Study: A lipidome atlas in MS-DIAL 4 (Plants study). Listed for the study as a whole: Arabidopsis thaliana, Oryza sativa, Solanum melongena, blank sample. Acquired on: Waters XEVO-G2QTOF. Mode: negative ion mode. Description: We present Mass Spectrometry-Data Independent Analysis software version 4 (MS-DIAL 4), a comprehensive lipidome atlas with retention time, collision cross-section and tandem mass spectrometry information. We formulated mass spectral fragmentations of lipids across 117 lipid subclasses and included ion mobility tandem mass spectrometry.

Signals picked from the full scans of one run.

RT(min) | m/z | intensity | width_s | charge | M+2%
6.00 | 231.936 | 3.3e2 | 10 | - | -
6.00 | 148.054 | 2.9e2 | 9 | - | -
6.00 | 693.455 | 2.6e2 | 6 | - | -
6.00 | 939.534 | 2.3e2 | 7 | - | -
6.01 | 838.630 | 5.2e2 | 6 | - | -
6.01 | 142.882 | 4.2e2 | 6 | - | -
6.01 | 895.643 | 3.8e2 | 7 | - | -
6.01 | 914.691 | 3.2e2 | 6 | - | -
6.01 | 927.559 | 3.0e2 | 7 | - | -
6.01 | 148.051 | 2.4e2 | 5 | - | -
6.01 | 937.649 | 2.3e2 | 5 | - | -
6.02 | 602.497 | 4.7e2 | 7 | - | -
6.02 | 627.502 | 4.2e2 | 6 | 1 | -
6.02 | 557.463 | 3.4e2 | 9 | - | -
6.02 | 134.895 | 2.8e2 | 5 | - | -
6.02 | 902.668 | 2.4e2 | 7 | - | -
6.04 | 136.892 | 2.8e2 | 5 | - | -
6.04 | 974.555 | 2.3e2 | 6 | - | -
6.06 | 863.658 | 3.1e2 | 4 | - | -
6.06 | 1046.718 | 3.1e2 | 5 | - | -
6.06 | 224.907 | 2.3e2 | 8 | - | -
6.07 | 195.812 | 4.9e2 | 12 | - | -
6.07 | 925.616 | 3.7e2 | 5 | - | -
6.07 | 144.924 | 3.5e2 | 10 | - | -
6.09 | 137.011 | 2.6e2 | 4 | - | -
6.12 | 622.476 | 4.5e2 | 8 | - | -
6.12 | 438.438 | 3.3e2 | 6 | - | -
6.14 | 127.052 | 2.3e2 | 10 | - | -
6.16 | 702.622 | 6.2e2 | 6 | 1 | -
6.16 | 134.036 | 4.3e2 | 14 | - | -
6.16 | 828.622 | 2.5e2 | 7 | - | -
6.18 | 110.039 | 4.4e2 | 8 | - | -
6.18 | 957.714 | 3.7e2 | 5 | - | -
6.20 | 766.627 | 3.2e2 | 12 | - | -
6.21 | 652.521 | 6.3e2 | 6 | 1 | -
6.21 | 751.508 | 3.4e2 | 5 | - | -
6.21 | 653.516 | 2.6e2 | 5 | - | -
6.23 | 611.502 | 5.0e2 | 5 | - | -
6.23 | 768.690 | 3.1e2 | 3 | - | -
6.24 | 911.635 | 6.2e2 | 4 | - | -
